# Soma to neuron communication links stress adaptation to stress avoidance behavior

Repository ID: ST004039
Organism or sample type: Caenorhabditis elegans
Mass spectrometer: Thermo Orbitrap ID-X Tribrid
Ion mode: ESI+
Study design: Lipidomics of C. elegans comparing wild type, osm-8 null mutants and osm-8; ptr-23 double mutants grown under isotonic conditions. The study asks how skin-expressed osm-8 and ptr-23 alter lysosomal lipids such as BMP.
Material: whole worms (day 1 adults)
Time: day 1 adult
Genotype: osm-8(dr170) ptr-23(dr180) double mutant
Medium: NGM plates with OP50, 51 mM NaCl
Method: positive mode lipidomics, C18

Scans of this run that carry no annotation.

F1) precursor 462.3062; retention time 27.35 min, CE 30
59.0602|80
88.1122|100
97.0644|90
99.0445|87
102.1280|79
376.0181|63

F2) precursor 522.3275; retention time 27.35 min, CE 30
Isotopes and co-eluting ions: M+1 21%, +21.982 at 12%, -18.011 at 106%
58.6100|100
66.9783|76
83.8528|93
111.0198|95
123.0803|97
331.4533|88

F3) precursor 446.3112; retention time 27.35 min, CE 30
56.6715|35
71.0844|34
88.1119|100
107.4832|34
144.1787|37

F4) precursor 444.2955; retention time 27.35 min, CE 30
70.5668|51
88.1122|100
181.7519|50
221.4792|65
361.7861|46
401.7784|46

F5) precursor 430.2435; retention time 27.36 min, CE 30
88.1120|100
113.0593|33
122.0199|30
138.2917|29

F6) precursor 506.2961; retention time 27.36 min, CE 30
88.1120|100
97.0646|43
99.0442|39
101.0600|41
113.0596|35
113.0995|33
123.0800|35
152.9926|33
329.1392|38
332.9182|31
352.0984|27
482.9371|27

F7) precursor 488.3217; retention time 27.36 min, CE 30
59.0384|47
88.1125|100
168.0817|43
410.8942|40

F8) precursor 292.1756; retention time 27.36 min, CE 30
64.0938|84
86.0538|92
95.1125|86
123.0806|100

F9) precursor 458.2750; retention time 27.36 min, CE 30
80.9450|39
88.1120|100
104.9918|41
233.0461|34
274.8104|44
398.3882|35

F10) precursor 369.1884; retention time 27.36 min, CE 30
64.9018|78
225.2180|87
265.2397|79
369.1897|100

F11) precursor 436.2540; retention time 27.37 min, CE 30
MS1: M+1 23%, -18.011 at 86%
74.0965|97
99.0443|100
117.1180|67
157.0398|52
392.7490|62

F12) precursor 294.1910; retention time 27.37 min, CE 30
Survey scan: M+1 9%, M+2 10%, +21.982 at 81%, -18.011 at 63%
54.5729|100
65.3107|88
138.7049|98
178.6514|91
180.0480|91
290.7349|82

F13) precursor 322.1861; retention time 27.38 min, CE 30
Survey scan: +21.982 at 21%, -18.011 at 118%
60.8468|84
75.7719|83
76.1440|100
83.0489|89
112.6453|93

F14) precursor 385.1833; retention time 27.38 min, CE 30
88.1119|63
97.0647|100
159.8532|50
193.1229|61
214.2333|49
368.9194|50

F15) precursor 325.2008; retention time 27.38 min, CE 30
75.3807|90
123.0806|100

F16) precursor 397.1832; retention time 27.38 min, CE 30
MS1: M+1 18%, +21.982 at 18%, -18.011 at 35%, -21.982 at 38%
52.9495|94
85.9052|100
126.2123|99
146.3502|100
262.0961|92

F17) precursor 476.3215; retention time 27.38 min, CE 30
54.9847|71
59.0603|100
74.0964|64
88.1122|95
97.0650|73
102.1276|66
370.1848|66

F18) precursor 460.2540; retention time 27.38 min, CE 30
74.0962|75
85.1598|67
102.1271|100
105.7276|74
119.0857|91

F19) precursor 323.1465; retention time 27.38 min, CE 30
54.5235|45
54.6328|50
56.2827|49
57.4092|45
71.4400|51
71.5323|60
78.5498|47
85.1294|45
132.2886|43
323.1482|100

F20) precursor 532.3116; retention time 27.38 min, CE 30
61.0371|46
88.1122|100
171.8663|54
295.9123|47

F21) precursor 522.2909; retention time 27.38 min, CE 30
99.0441|100
112.1918|82
235.3064|75

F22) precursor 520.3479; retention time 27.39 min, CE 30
59.0605|79
88.1120|100
99.3591|78
106.3196|72

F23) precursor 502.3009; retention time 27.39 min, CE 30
64.0954|54
88.1121|100
222.0090|54
261.9619|55
289.8480|49
394.2046|58

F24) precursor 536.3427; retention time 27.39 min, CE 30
74.7093|77
96.7566|95
115.0755|100
227.3153|81
357.7792|81

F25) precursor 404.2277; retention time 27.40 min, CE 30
61.0263|40
88.1121|100
97.0649|51
99.0446|55
113.0598|39
326.6599|44

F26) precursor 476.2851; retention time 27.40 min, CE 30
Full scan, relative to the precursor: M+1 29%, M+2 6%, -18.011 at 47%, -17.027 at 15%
88.1121|100
97.0638|70
167.1568|47
196.0126|46
214.9077|52
316.7230|51
432.8473|57

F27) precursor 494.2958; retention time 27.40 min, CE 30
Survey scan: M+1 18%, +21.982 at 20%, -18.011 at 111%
53.7657|90
55.5865|74
55.6303|73
56.1102|77
97.0650|100
102.9369|83
210.3606|74
290.9298|79

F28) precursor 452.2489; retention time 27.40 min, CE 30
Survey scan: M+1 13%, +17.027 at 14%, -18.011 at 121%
117.3466|99
122.3637|95
150.0122|100
151.3280|90
190.8831|98

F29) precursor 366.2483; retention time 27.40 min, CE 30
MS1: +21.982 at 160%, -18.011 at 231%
56.1036|86
65.2377|84
72.8877|81
107.0314|100
107.4524|100
116.3477|86
316.3184|95

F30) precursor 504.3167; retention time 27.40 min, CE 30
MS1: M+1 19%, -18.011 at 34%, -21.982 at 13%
59.0605|44
88.1119|100
102.1276|30
384.9298|35
491.7698|31

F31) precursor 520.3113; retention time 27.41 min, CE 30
88.1121|100
97.0643|75
99.0435|75
245.7932|75

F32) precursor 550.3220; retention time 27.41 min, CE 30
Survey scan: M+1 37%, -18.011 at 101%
59.0733|91
182.0926|90
341.8042|86
529.4323|100

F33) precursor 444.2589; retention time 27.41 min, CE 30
88.1119|100
150.5243|33
254.1471|33

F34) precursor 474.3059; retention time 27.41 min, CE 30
75.9295|38
77.9672|35
88.1119|100
218.2091|36
423.2834|37

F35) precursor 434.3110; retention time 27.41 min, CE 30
74.0965|74
88.1121|100
97.0646|63
99.0439|61
128.8765|29
139.1109|35
169.0874|34

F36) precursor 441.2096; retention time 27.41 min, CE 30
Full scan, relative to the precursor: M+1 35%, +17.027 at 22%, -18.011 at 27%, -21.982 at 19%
62.3132|71
64.9837|78
65.9465|81
66.5502|78
67.1309|88
94.7890|81
94.8227|86
123.0412|86
276.6766|100

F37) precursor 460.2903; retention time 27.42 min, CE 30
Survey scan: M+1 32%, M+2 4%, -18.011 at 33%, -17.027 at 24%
59.0604|55
75.9278|50
88.1121|100
119.0855|77
123.0418|58
123.0805|60
144.9473|50
246.8712|64
349.7682|49

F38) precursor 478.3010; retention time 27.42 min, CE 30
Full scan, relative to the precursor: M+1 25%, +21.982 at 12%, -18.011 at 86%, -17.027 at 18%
59.0606|67
88.1120|99
97.0651|65
99.0438|100
101.0605|77
131.0030|58
151.8436|61

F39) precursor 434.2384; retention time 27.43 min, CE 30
74.0965|57
88.1120|100
97.0655|48
123.0805|49
289.2093|32
343.9014|35
382.1485|31

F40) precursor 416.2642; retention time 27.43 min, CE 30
61.4998|36
74.0959|55
88.1119|100
105.8318|39
199.2618|38
242.7063|39
248.3631|43

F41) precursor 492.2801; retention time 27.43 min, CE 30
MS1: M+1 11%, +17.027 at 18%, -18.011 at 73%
59.0603|71
88.1117|85
97.0648|100
113.0597|61
140.8868|56
460.4148|64

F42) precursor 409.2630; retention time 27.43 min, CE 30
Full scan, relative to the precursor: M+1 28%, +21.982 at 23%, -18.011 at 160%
60.8642|100
101.5935|78
104.8112|81
110.0596|80

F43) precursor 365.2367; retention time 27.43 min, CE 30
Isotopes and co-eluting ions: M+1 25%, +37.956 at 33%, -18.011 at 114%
104.9925|100
123.0807|92
139.0755|79
362.2094|94

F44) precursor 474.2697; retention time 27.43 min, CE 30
88.1118|100
120.8550|45
287.1026|48
390.0556|39
420.2194|46

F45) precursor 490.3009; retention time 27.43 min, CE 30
59.0602|32
74.0965|34
88.1120|100
97.0648|32
123.0807|43
126.9100|29
155.9294|30

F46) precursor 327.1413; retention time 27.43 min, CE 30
51.9451|77
89.2625|78
92.5176|81
95.1187|82
135.8145|80
158.9488|100

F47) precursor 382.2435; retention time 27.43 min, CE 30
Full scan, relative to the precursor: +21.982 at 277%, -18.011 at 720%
96.3097|100
105.1828|94

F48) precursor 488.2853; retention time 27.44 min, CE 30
53.1481|65
88.1119|100
92.6131|67
116.5515|79
191.0684|60
366.1541|73
446.5751|69

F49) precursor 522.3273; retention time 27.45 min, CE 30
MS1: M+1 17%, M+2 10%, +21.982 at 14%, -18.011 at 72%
59.0605|100
62.9005|85
72.9505|73
88.1117|84
149.0021|79
159.9285|63
282.3239|85
429.2202|78
501.1277|80

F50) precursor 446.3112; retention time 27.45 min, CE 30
59.0605|30
88.1121|100
103.0575|29
119.9829|29

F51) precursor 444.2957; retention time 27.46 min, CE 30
68.3560|47
88.1119|100
92.2437|39
178.7134|45
265.4839|43
357.5620|46

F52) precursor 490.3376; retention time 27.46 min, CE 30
74.0964|42
88.1120|100
99.0442|44
382.9744|50

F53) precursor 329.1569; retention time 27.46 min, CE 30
59.0601|83
174.2059|82
294.7157|98
329.1579|100

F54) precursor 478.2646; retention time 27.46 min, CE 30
59.0604|57
97.0645|76
99.0437|100
182.1815|45

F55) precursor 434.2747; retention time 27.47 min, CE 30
54.8555|29
58.6918|32
65.7075|39
74.0964|72
88.1121|100
96.1792|33
261.0176|41

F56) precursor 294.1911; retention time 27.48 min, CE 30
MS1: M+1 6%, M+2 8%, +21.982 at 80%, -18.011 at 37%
57.9200|100
112.1860|84
138.2586|85
151.0403|83
198.6713|77

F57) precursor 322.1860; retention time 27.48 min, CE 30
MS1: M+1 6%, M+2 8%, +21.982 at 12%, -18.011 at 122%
72.8212|100
80.5045|100

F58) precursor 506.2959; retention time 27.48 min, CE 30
88.1121|100
97.0646|62
99.0440|35
399.9216|34
440.1660|32

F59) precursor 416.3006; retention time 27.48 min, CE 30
59.0607|64
74.0965|92
88.1121|100
102.1274|57
126.9159|52
371.6901|51

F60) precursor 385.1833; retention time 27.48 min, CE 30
97.0649|100
109.0082|62
123.0419|100
170.0657|71
192.9399|79
278.2707|72

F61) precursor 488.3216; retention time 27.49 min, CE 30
59.0603|46
88.1118|100
97.0647|37
184.1696|39
229.1358|37
260.3129|41
351.2557|41

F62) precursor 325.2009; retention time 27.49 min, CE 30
50.8675|51
58.7723|50
77.1512|51
81.2737|48
123.0802|100
144.9387|50
242.4559|47
264.5322|64

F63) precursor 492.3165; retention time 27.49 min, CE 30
59.0601|100
97.0650|93
101.0589|99
144.9039|72
324.3093|80
383.3496|78
447.0743|74

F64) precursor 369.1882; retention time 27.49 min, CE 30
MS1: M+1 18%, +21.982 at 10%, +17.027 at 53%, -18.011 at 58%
81.6329|88
134.6217|100
230.8416|93
263.1693|85
264.8632|89

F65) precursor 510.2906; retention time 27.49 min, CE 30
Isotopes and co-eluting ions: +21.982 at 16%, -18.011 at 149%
59.0603|100
75.0669|83
206.7952|89
269.1385|95

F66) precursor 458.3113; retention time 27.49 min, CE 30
66.7748|87
88.1122|100
252.3670|92
321.1755|88
322.2914|95
338.5424|85

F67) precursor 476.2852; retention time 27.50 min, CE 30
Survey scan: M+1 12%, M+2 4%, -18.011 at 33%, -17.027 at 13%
59.0603|78
74.0961|65
83.9131|61
88.1119|92
89.9981|100
132.1604|67

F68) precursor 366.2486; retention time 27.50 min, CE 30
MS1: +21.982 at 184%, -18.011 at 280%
100.8864|90
109.8954|87
123.0801|89
217.8673|100

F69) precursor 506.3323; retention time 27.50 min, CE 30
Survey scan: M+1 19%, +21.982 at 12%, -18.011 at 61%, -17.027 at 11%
88.1119|100
97.0646|47
99.0438|45
101.0600|34
303.9058|29

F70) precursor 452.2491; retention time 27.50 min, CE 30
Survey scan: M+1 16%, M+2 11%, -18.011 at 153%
75.5096|94
190.9507|100

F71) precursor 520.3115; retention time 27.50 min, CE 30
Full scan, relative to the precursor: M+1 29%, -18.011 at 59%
98.0473|89
109.0655|93
123.0804|100
139.1113|80
176.8204|79
375.3973|83
461.4513|83

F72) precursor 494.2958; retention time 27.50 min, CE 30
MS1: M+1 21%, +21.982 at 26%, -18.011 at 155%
70.8889|94
75.0252|94
75.8153|91
83.7115|96
145.4027|100

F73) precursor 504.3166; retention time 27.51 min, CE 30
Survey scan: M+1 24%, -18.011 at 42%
88.1122|100
99.0446|36
99.5759|34
101.0594|29
101.7460|32

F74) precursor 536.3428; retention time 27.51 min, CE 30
128.7025|80
188.6042|100
213.2667|92
258.2322|83
344.5593|85
354.6107|94
390.3435|85

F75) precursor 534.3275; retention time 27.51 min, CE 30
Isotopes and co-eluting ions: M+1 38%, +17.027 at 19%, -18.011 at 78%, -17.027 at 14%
59.0604|100
111.8403|70
184.2230|72
199.4733|70

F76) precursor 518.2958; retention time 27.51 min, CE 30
62.0181|68
88.1121|100
97.0646|54
99.0431|59
112.1445|52
123.0801|63
396.6662|60

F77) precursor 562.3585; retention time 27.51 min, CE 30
64.7084|76
96.4410|85
97.0647|80
276.8437|100
293.1884|81

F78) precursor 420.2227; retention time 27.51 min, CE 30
74.0964|74
87.9621|77
97.0646|100
99.0439|88
132.0965|67
146.9411|66
213.1580|66
320.1535|71

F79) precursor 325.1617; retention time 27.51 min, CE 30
96.9241|62
121.1008|71
123.0803|100
252.0092|74

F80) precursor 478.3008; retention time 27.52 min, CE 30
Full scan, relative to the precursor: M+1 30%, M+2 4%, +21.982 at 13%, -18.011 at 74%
79.4175|66
86.3628|62
89.7699|66
99.0433|100
140.4986|67
218.9028|75

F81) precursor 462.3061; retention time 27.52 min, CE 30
88.1120|100
97.0645|52
101.0590|47
102.1276|46
160.1099|42
404.0282|44

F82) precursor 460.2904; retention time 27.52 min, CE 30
59.0605|47
69.0920|40
79.9532|40
83.9224|43
88.1121|100
102.1273|54
119.0851|78
190.8756|35
248.9326|40

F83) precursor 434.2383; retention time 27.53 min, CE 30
61.9623|45
88.1122|100
97.0648|40
99.0436|42
106.9278|33

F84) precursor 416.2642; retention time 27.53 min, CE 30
88.1121|100
226.1070|40
284.1068|38
290.8243|42

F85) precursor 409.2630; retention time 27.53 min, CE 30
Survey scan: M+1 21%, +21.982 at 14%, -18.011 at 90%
51.4260|100
82.8848|81
88.4006|91
103.1666|86
104.3389|91
117.1684|81
177.7725|85
193.9638|91
218.4688|91
309.7116|82

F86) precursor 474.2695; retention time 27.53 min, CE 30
59.0605|40
60.1119|43
65.4484|43
83.6041|42
85.6198|40
88.1120|100
109.7291|36
120.3132|38

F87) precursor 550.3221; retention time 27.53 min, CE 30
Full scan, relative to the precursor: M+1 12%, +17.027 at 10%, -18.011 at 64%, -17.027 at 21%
60.8978|100
126.9477|98
137.8944|81
139.0693|89
169.0872|85

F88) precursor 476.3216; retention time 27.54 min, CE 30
51.8880|100
73.8451|100
98.4468|91
123.0799|95
359.5748|100

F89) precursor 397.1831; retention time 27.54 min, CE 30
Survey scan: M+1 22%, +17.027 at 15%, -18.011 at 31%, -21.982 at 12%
53.0737|75
209.0795|100
350.1077|86
367.4112|86

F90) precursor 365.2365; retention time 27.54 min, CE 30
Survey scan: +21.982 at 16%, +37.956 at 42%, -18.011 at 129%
57.7654|85
59.0605|98
104.9923|100
145.6737|99
145.7340|81

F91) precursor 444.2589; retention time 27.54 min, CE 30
53.6502|42
56.5084|39
80.5656|44
80.6929|46
85.4083|41
88.1122|100
123.0803|42
201.0975|41
